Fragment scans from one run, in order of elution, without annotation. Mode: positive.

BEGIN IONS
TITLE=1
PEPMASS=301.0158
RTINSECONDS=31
131.0829 6
132.0727 4
145.0474 7
167.0583 5
184.0738 4
185.0815 21
186.0889 33
187.0948 7
204.0343 5
215.0233 5
221.0588 100
222.0600 15
223.0576 23
241.1005 5
259.1809 5
266.8940 5
283.1244 6
284.1108 4
286.1558 5
299.1051 5
299.1433 11
301.0165 13
END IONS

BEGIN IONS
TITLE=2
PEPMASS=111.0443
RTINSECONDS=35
105.0384 3
111.0423 100
END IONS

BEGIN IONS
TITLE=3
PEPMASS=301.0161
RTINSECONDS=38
146.0693 3
151.0405 5
169.0560 4
170.0807 4
184.0744 6
185.0820 13
186.0902 23
219.0451 3
221.0585 100
223.0579 17
281.0800 4
299.1527 7
301.0141 11
END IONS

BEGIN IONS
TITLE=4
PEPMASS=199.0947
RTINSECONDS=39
95.0363 7
95.0519 5
99.0427 15
110.0295 6
112.0710 7
121.0630 11
130.0447 8
141.0553 10
143.0718 7
143.1345 8
149.0196 7
153.0826 11
155.0369 8
155.0692 6
163.0335 6
167.0001 6
170.0498 7
181.0491 8
181.0852 13
182.0818 8
188.0337 9
199.0958 100
END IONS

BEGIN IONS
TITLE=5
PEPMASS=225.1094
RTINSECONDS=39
99.0424 11
126.0553 7
126.9622 5
142.9627 7
149.1208 6
154.9412 4
157.0551 6
162.1045 7
164.0332 6
165.1203 6
166.0874 7
177.0984 8
177.9487 5
189.1100 6
191.9760 4
206.0448 4
207.1337 5
223.1060 5
225.1092 100
END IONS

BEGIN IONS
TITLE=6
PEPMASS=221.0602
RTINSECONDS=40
119.0596 6
125.0583 5
125.0985 4
135.0412 5
157.0044 5
167.0005 4
167.0424 4
167.0702 10
177.0547 4
185.0815 15
186.0297 4
186.0874 30
193.0335 5
204.0255 6
205.0983 4
221.0584 100
END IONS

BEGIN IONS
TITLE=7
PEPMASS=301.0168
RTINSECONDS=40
102.0824 3
133.0680 4
142.0555 4
151.0447 4
158.0745 3
185.0804 16
186.0906 39
204.0341 9
219.0438 13
221.0580 100
222.0627 12
223.0541 18
224.0532 4
301.0166 12
END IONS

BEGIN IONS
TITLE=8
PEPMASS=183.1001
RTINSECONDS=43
88.9322 5
90.9494 7
95.0855 7
97.0646 8
107.0588 5
119.0882 6
121.0255 7
125.0595 7
132.0611 7
140.9275 6
140.9603 9
141.9559 12
145.9965 5
152.0542 10
155.1062 8
159.0960 10
165.0941 7
167.0626 7
167.0961 6
177.0616 10
183.1010 100
END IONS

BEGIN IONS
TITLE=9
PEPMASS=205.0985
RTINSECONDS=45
95.0841 6
111.0411 8
116.0447 8
118.0659 7
132.0825 7
137.0569 7
140.0737 6
144.0345 7
146.0599 47
150.0684 7
151.0825 8
162.1269 9
176.9579 7
181.0566 7
185.0422 8
186.1227 7
187.0936 25
187.1248 8
188.0706 100
188.1060 7
189.0747 23
203.0656 9
END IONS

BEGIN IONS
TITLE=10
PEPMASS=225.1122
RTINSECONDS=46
79.0541 7
90.0583 6
120.0803 5
123.1169 5
133.0514 12
136.9304 6
145.0135 5
152.1019 5
155.0762 5
165.1253 6
178.0499 7
178.0662 6
181.0476 7
188.1423 5
191.0247 5
206.0730 10
207.0661 7
207.0892 7
209.0096 5
211.0271 6
223.0580 7
225.1109 100
END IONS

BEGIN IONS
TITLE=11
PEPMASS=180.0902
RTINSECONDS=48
85.0350 7
107.0885 8
109.0456 14
110.0630 9
118.0430 9
125.1045 7
136.0316 7
136.0815 7
137.0271 11
144.9980 10
147.0413 10
148.0836 9
149.0141 9
149.9973 11
159.0490 13
162.0826 16
162.1258 10
167.0743 8
171.0855 100
171.7895 12
176.0317 9
180.0901 18
END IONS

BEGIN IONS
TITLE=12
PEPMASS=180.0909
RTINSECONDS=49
83.0108 5
103.0732 8
120.9955 5
122.0566 7
124.0486 5
125.1099 5
126.0980 6
127.0042 4
132.0653 7
134.0609 5
143.1080 13
157.9715 10
158.0601 6
159.0601 7
162.0837 7
163.0760 7
163.1103 6
165.0473 6
170.0692 7
171.0615 4
171.0856 100
180.0905 26
END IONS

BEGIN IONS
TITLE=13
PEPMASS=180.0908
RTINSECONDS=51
83.0500 3
97.0987 7
109.0082 4
121.0286 3
125.0948 18
127.0518 4
133.0148 6
133.0605 4
135.0405 4
135.0567 4
147.0425 5
153.0478 4
153.0721 4
155.0703 5
159.0484 4
162.0848 12
166.0907 4
167.0305 4
167.0509 4
171.0853 100
178.0731 4
180.0899 66
END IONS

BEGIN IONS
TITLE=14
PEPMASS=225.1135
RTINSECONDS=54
106.0341 46
114.0916 38
125.0932 100
127.0631 30
128.0401 31
135.0383 59
137.0566 31
150.9791 36
151.0638 46
160.9958 41
165.0162 33
165.0927 39
167.0830 48
169.0563 33
181.0833 56
183.1384 39
183.9688 48
193.0219 33
206.0513 33
206.0675 48
208.1017 33
209.0954 62
END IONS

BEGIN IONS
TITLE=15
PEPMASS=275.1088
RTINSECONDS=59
94.0166 6
109.0645 6
114.0918 4
165.0497 5
187.0804 5
197.0694 6
203.0716 5
207.1415 5
211.0457 7
214.1163 7
239.0849 5
239.1300 7
247.0487 5
247.0718 4
259.1118 5
275.1104 100
END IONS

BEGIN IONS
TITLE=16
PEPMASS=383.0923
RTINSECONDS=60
81.0697 10
86.1012 7
165.0667 12
183.0990 27
203.0750 8
211.1032 15
212.0873 11
213.0488 9
214.1022 7
220.0586 7
220.0873 16
223.0938 18
225.1081 100
227.1127 17
239.2395 8
262.0810 8
268.9771 8
290.1065 8
305.0305 8
311.2134 10
315.0567 14
379.8619 10
END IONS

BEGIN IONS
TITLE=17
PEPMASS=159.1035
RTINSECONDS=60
85.0298 5
95.0868 6
97.0655 36
97.9880 3
98.0647 3
99.0776 6
116.0139 4
116.9761 3
124.0810 4
126.0402 8
128.9537 4
135.0595 3
135.9463 3
139.0508 8
141.0899 100
159.0999 12
END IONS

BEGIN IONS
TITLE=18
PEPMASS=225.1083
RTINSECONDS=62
81.0717 5
116.9970 6
138.0659 8
143.0906 6
148.1235 6
152.0747 6
153.0230 8
154.9430 9
162.9726 8
174.0166 8
177.0245 7
177.1238 14
180.0714 8
190.0571 9
192.1056 9
204.0600 7
207.0733 7
207.0939 6
208.0290 6
209.1427 11
214.0501 9
225.1086 100
END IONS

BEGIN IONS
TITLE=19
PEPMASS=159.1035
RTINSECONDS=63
87.0444 5
95.0897 6
96.0834 8
97.0645 33
99.0803 9
100.0816 5
113.0970 6
123.0376 6
123.0761 6
124.9998 4
125.0911 6
136.0195 6
139.0529 9
141.0914 100
142.0991 8
149.0623 5
159.1028 12
END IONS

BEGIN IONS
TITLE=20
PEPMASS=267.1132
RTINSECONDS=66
121.0486 61
133.0674 46
135.0421 48
139.0361 48
151.0852 39
159.0507 74
179.0699 63
181.0818 100
188.0374 50
191.0059 57
194.0561 43
207.0856 46
213.1536 50
220.1129 54
226.0138 41
231.1141 37
233.1276 41
245.0312 52
249.0186 72
262.9776 43
265.0823 41
265.1443 85
END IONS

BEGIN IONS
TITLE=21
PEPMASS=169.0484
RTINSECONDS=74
83.0552 7
97.0636 5
108.0477 6
109.0254 6
120.0426 8
126.0328 9
132.0894 6
137.0237 6
138.0195 8
138.0436 8
141.0569 61
147.0285 7
147.0510 9
149.0511 5
151.0778 6
152.0386 9
152.0843 10
167.1130 6
169.0497 100
END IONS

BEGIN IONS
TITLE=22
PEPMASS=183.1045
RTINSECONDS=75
81.0355 2
85.0659 6
89.9416 2
95.0875 2
97.0663 6
99.0452 6
123.0457 3
123.0792 13
125.0598 18
127.0739 3
133.0256 3
137.0568 4
137.0954 11
139.0564 3
141.0891 2
141.9586 3
147.0816 3
155.1063 10
165.0541 6
165.0910 37
167.1109 5
183.1005 100
END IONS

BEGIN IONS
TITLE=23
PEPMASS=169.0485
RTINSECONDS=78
81.0323 5
87.0177 6
98.0390 4
108.0372 7
109.0247 6
109.0642 12
111.0430 7
123.0774 13
124.0210 6
125.0378 13
126.0322 6
138.0454 6
141.0303 5
141.0556 48
147.0504 8
150.1016 10
151.0758 4
155.0427 7
160.0553 6
167.0457 7
169.0508 100
END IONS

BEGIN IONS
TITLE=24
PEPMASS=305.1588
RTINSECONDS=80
125.0613 5
130.0634 3
137.0634 10
179.1073 3
181.0430 4
198.1343 3
198.1582 4
208.0944 5
212.0777 3
218.0421 6
223.1008 3
227.1117 8
239.0539 4
239.0883 4
243.0904 3
244.0629 4
256.1055 5
272.1565 4
289.1480 4
303.0917 5
303.1521 9
305.1555 100
END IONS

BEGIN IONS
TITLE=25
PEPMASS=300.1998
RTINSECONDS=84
85.0660 8
87.0473 6
89.0603 7
123.0471 8
127.0378 6
133.0851 20
137.0599 8
152.0495 6
170.0459 13
177.1099 13
193.0510 6
218.0409 6
221.0667 7
221.1372 6
235.0316 7
241.1065 6
277.0311 6
283.1427 18
283.1751 100
284.1831 34
298.1947 6
298.2400 6
END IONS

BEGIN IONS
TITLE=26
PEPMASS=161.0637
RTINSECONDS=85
106.9921 7
121.0543 7
129.0366 12
132.9702 8
136.9541 8
137.0598 7
138.0571 9
140.0647 6
140.0766 7
148.0573 11
151.0073 10
153.0410 8
161.0653 100
END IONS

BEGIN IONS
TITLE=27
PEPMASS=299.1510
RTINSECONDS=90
85.0246 8
89.0593 32
124.0811 11
133.0856 22
143.0513 11
145.0392 8
177.1107 21
195.1269 14
197.0570 8
214.0672 10
225.1214 9
229.0432 9
230.0712 9
239.1420 8
243.0813 9
247.0782 8
251.1540 11
283.1765 100
284.1761 10
297.1384 16
297.1748 19
299.1476 49
END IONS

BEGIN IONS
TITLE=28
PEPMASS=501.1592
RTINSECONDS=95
137.0630 18
138.0605 6
143.0620 7
185.0821 9
199.0301 6
202.0488 7
239.0567 8
241.0475 15
254.1296 8
283.1438 9
285.1681 6
311.0654 7
322.0077 6
323.9875 9
361.0572 8
373.1612 6
398.9775 7
471.1034 7
486.2282 7
498.2663 6
499.1737 9
501.1625 100
END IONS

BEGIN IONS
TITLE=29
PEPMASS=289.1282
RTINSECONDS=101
111.0416 11
119.0478 6
123.0444 57
125.0571 6
127.0417 6
139.0379 100
147.0343 7
148.0751 9
151.0388 14
163.0360 7
165.0542 15
169.0534 6
179.0701 7
181.0561 9
181.0783 6
185.0784 7
192.0700 7
207.0672 18
213.0429 8
235.1310 7
255.1214 8
289.1239 38
END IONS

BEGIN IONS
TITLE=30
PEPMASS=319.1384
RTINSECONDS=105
85.0581 5
107.0665 4
107.0843 4
133.1088 5
145.0208 5
147.0388 7
151.0379 7
169.1285 4
170.0620 3
177.0900 3
180.0359 3
185.0770 6
213.1128 4
227.0946 5
232.0748 4
237.1150 5
263.0927 12
263.1563 4
281.1337 9
303.1416 6
311.0798 5
319.1370 100
END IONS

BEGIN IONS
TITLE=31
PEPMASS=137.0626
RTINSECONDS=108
93.0693 7
94.0419 6
114.0481 6
122.0353 12
123.0457 7
124.0236 6
126.0500 11
131.0199 5
137.0599 100
END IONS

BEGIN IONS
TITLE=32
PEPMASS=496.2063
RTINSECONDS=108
115.0369 5
133.0481 13
153.0555 10
157.0572 5
170.0573 13
185.0808 100
186.0897 16
209.0794 7
209.1032 4
251.0926 7
251.1230 9
263.1096 4
272.1141 5
285.0855 8
285.1242 4
308.1286 5
309.1350 6
311.1456 5
321.1305 4
341.1726 4
397.0765 4
494.2616 5
END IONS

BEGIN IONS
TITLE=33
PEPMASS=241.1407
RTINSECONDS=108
81.0341 9
91.0575 8
99.0460 8
100.0529 8
109.1033 6
123.1111 6
147.0438 9
151.0766 6
153.0873 9
167.0870 10
197.0807 10
197.1427 15
203.0522 10
205.1253 6
223.0955 6
225.0331 5
225.1152 6
226.1195 12
239.1266 7
241.1395 100
END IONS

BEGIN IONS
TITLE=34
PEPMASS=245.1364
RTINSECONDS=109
95.0471 7
100.9916 4
125.0944 7
129.0706 4
133.0881 7
146.0585 4
147.0742 5
151.1061 5
152.0762 4
153.0885 24
193.0010 7
193.1178 6
196.0376 5
199.0922 7
200.0510 4
209.0744 5
211.0910 10
211.8810 6
227.0552 7
228.1222 11
235.0742 6
245.1386 100
END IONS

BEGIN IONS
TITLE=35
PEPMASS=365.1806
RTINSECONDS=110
144.9939 7
153.0543 7
167.0708 20
168.0773 6
185.0774 23
195.0887 6
197.0456 9
215.0633 6
227.0890 8
267.0587 6
284.1557 6
293.1402 8
301.1011 8
334.1104 6
345.1278 11
347.1660 53
348.1497 7
348.1857 10
349.0118 6
349.1363 5
363.1565 16
365.1786 100
END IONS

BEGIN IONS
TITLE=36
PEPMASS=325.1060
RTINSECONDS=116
101.0635 12
123.0769 7
125.0977 7
153.0594 7
167.0016 7
185.0154 12
185.0830 13
186.0871 9
219.0988 9
231.0723 10
232.0513 9
241.0388 8
249.1022 9
250.1349 9
255.0874 11
261.0675 10
269.0353 11
277.0738 14
280.0291 10
306.1204 10
323.1474 100
323.1967 17
END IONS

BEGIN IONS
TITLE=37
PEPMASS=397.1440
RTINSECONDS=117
85.0266 9
123.0452 10
125.0907 8
167.0647 22
168.0726 10
169.0457 7
184.0798 9
209.0789 14
222.0702 20
232.0708 21
233.0794 10
235.0860 13
238.9999 10
239.0966 9
251.1348 10
268.0802 9
331.1620 9
345.1413 9
363.1453 8
395.1244 13
395.1592 8
397.1456 100
END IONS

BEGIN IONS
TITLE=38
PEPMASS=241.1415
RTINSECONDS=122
81.0711 11
85.0255 7
86.0983 9
95.0852 10
99.0440 13
103.0317 6
127.0776 8
144.9624 6
149.0872 8
171.0741 6
177.0672 6
181.1216 11
182.9968 6
194.0637 6
194.0787 6
197.1319 14
205.1261 7
207.0510 6
207.1375 10
223.1317 12
223.1514 9
241.1399 100
END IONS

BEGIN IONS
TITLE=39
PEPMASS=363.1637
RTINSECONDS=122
97.0351 3
123.0411 4
140.0495 4
144.1014 3
155.1032 3
163.0485 5
167.0681 6
183.0659 3
191.0691 3
225.0455 6
229.9293 3
247.0604 4
273.0828 4
274.0462 4
276.1109 5
305.1631 8
324.1183 5
324.2317 4
326.0863 3
334.1226 4
347.1625 10
363.1626 100
END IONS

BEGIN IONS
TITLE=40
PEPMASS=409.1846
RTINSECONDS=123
109.0580 3
146.0592 4
185.0964 5
189.0484 4
209.0811 4
222.1095 5
223.0960 5
233.0665 6
241.0204 3
264.1163 4
276.1432 3
297.0945 4
328.1325 4
335.0507 4
363.0672 3
365.1499 20
366.1527 3
370.1110 4
391.1916 4
398.1405 3
407.1611 4
409.1858 100
END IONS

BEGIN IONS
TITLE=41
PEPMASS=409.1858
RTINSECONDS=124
145.0161 4
186.9662 5
227.0799 6
241.1421 6
251.0859 4
251.1259 6
262.1610 6
264.0833 4
276.1471 5
298.1230 5
321.1270 4
322.1237 5
329.1013 4
341.7029 8
365.1508 15
366.1471 4
384.0012 5
391.1928 36
392.1959 5
403.0122 7
407.1655 9
409.1911 100
END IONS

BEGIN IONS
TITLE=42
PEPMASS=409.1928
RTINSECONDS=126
104.1079 1
140.9827 2
161.0656 2
167.0724 3
170.0592 2
180.0982 1
184.0618 2
189.1318 1
219.1068 1
223.0866 2
230.0746 2
241.1439 2
251.1164 2
281.1125 2
306.1174 2
313.1562 2
325.1600 2
391.1915 29
392.1873 6
406.1815 1
407.1981 3
409.1903 100
END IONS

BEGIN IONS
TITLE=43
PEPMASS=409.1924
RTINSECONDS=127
102.0510 7
111.0411 6
136.0782 6
177.0543 6
184.0764 6
209.0788 9
223.1001 8
225.0482 6
237.1071 12
240.1181 7
253.9916 8
313.1416 10
315.0074 6
343.1722 8
345.1983 8
348.1729 6
349.0944 6
369.0890 8
391.1293 6
391.1965 100
393.1925 14
407.1944 17
END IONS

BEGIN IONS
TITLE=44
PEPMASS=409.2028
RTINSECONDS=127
111.0712 2
133.0640 3
141.0141 2
153.0504 3
171.0903 3
174.9142 2
184.0721 4
189.0534 2
189.0891 2
207.0702 2
209.0794 5
233.0139 3
261.1297 2
315.0976 2
320.1489 3
344.9921 2
350.1146 3
372.6895 3
391.1956 36
392.1901 4
407.1933 12
409.1998 100
END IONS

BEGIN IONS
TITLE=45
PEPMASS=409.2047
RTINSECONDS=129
127.0385 2
181.0655 1
195.0659 2
209.0632 3
212.1297 2
221.0773 3
223.0919 5
227.0576 2
233.1843 1
241.1360 3
243.0465 2
254.1465 2
299.1219 2
344.1316 1
353.1965 2
359.1205 1
391.1926 11
392.1954 9
393.1468 2
407.1010 2
407.1856 8
409.1999 100
END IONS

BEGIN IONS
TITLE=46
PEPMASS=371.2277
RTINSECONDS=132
89.0587 100
122.9879 6
133.0858 88
141.0911 7
151.0400 6
163.1094 6
177.1115 54
178.1119 8
179.0400 6
188.9754 7
236.1231 6
243.0652 8
247.0843 6
265.1644 9
281.1384 7
283.1757 11
309.1571 6
327.2133 7
352.1352 6
369.1435 9
369.1893 9
371.2228 83
END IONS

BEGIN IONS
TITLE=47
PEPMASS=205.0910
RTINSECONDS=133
95.0253 5
95.0880 7
97.1009 6
103.0519 4
123.0808 6
142.0184 5
142.9984 5
145.0161 6
146.0219 8
149.0968 4
154.0476 5
159.9974 4
163.1126 6
169.1123 6
175.0796 7
179.9741 5
183.0732 10
185.0146 5
187.0953 11
189.1287 5
195.1303 5
205.0907 100
END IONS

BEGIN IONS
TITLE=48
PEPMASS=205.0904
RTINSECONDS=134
100.0846 4
107.0874 4
117.0301 3
126.0433 4
137.0413 4
141.0967 3
143.9937 3
149.0948 7
151.1196 3
157.9942 3
160.0551 3
161.0657 20
163.0266 5
169.0622 4
177.0556 5
182.0783 6
183.0782 10
189.0446 3
189.1008 3
189.1362 4
195.0618 5
205.0909 100
END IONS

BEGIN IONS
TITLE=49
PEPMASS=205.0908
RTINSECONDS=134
89.0614 3
126.0466 3
139.0513 3
145.0171 2
147.0789 2
149.0956 4
159.0328 2
160.0556 3
161.0655 11
161.0903 3
163.0309 4
163.1140 5
165.1287 2
169.1182 2
178.0414 3
182.8627 2
183.0750 21
187.0959 2
189.0453 8
205.0897 100
END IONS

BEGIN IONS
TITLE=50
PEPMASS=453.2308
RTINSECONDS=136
137.1033 2
150.9619 2
183.0853 2
185.0957 2
205.0479 2
214.1107 2
225.1171 2
235.0017 2
239.1271 3
251.0564 2
265.1377 2
267.1615 2
268.0865 2
268.1698 2
337.0864 2
373.1194 2
409.1731 3
434.7087 2
435.2189 27
436.2334 3
451.2087 6
453.2301 100
END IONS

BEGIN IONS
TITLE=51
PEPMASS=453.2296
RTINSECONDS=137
151.0399 2
161.0333 2
168.0746 3
184.0735 2
193.1238 3
206.0529 2
210.1036 2
225.1129 4
226.1065 2
239.0577 3
239.1275 2
290.1084 2
391.1923 2
409.2205 4
413.1091 3
435.2229 25
436.2162 4
436.2425 4
451.1551 2
451.2177 7
451.2636 3
453.2289 100
END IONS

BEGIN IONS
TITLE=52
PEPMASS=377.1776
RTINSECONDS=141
118.0840 3
125.0983 3
137.0688 3
162.0642 3
167.0692 2
179.1103 2
181.0210 2
181.0844 3
189.0645 2
211.0717 7
213.0861 2
231.1166 2
238.0784 2
239.0990 2
240.1584 2
279.1521 2
313.1069 11
319.1770 11
343.1740 2
344.1542 2
375.1926 3
377.1801 100
END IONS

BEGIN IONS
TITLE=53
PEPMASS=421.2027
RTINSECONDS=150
133.0841 3
145.0709 3
151.0429 4
167.0518 3
167.0713 8
173.0596 3
193.1390 3
205.0865 4
206.0842 3
217.0845 4
225.0746 2
235.1021 5
249.1114 10
283.0783 2
299.1333 3
300.1370 2
331.1678 3
359.1648 3
363.2001 15
385.1638 2
401.1685 4
421.2034 100
END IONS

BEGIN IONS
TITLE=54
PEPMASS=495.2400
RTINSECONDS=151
137.0634 2
163.0768 2
181.0536 2
194.0888 2
197.0952 2
249.1077 3
251.1215 2
263.0898 2
265.1040 3
266.1405 2
267.1478 4
281.0269 2
281.1354 5
282.1485 2
307.1161 2
437.2344 13
438.2448 2
459.1419 2
479.2563 2
492.2304 2
493.2467 3
495.2404 100
END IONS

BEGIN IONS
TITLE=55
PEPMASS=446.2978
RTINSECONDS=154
89.0621 30
91.0781 7
103.0742 9
133.0869 52
147.0999 12
177.1129 30
179.1154 11
185.1126 9
221.1388 24
235.1560 13
251.1282 10
283.1806 10
295.1568 7
309.1850 9
347.1803 7
371.2293 33
372.2253 7
411.2583 12
429.2690 100
430.2823 46
444.2735 15
446.2953 56
END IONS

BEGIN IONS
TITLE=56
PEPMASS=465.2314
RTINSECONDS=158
151.0682 2
152.0431 2
157.0194 2
164.0790 2
167.0786 3
201.0172 2
223.0672 2
231.1400 2
233.1296 2
249.1078 3
265.1459 3
277.1224 2
283.1596 3
395.1481 2
407.1992 3
407.2294 9
409.2175 3
427.2375 3
451.2651 2
463.2353 4
463.2634 4
465.2291 100
END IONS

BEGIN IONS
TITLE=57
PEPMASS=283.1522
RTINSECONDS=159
80.0254 7
99.0443 5
101.0584 6
108.0379 5
121.0280 8
123.0421 100
123.0942 5
132.0251 5
145.0497 5
151.0347 6
155.1092 8
156.0118 11
167.0681 20
183.1070 6
192.0774 5
225.1089 12
247.1367 18
249.1421 5
259.0889 8
265.1476 18
277.1376 5
283.1498 91
END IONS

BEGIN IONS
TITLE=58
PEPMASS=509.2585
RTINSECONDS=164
267.1563 100
268.1582 12
451.2509 4
509.2561 36
END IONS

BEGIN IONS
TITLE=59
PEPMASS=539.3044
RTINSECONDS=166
123.0395 1
135.0872 1
137.0527 1
179.0699 1
181.0492 16
182.0570 1
197.0813 1
199.0589 2
267.1551 10
268.1603 3
269.1620 1
293.1323 2
295.1443 1
325.0918 1
326.0922 1
329.1170 1
343.1037 2
344.1065 1
393.2123 1
449.2734 1
537.2850 6
539.3040 100
END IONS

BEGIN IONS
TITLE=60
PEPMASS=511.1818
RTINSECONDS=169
155.0724 4
181.0500 100
182.0533 10
199.0587 5
325.0944 6
343.1013 11
509.2325 4
509.2578 4
END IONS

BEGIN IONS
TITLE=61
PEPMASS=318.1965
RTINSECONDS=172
80.0563 12
87.0452 6
89.0596 100
102.0673 31
107.0711 6
111.0736 7
124.0814 19
125.0575 6
133.0854 52
138.0190 5
146.0912 13
147.0453 9
153.0540 6
155.0992 19
165.0539 6
167.0298 38
177.1106 27
187.1136 6
223.1289 6
283.1591 9
284.1567 8
299.1251 9
END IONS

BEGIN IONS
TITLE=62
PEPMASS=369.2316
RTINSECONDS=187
78.0368 5
80.0568 10
87.0433 9
89.0602 40
123.0823 7
124.0793 18
125.0981 7
133.0871 71
134.0901 6
137.0933 9
155.1008 10
163.1082 5
168.1050 5
177.1126 33
191.1337 7
199.1239 6
207.0501 5
211.0687 5
251.1243 10
291.1649 8
349.2006 28
367.2092 100
END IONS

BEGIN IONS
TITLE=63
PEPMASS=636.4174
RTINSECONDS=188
87.0462 7
89.0609 12
103.0391 13
117.0568 5
133.0856 24
175.0981 5
177.1079 14
191.1290 13
221.1440 6
313.1857 4
325.2009 4
337.1967 8
338.1962 6
351.1771 10
353.2303 5
355.1742 4
365.1917 6
381.2537 4
619.3942 30
620.3947 9
633.3496 6
636.4130 100
END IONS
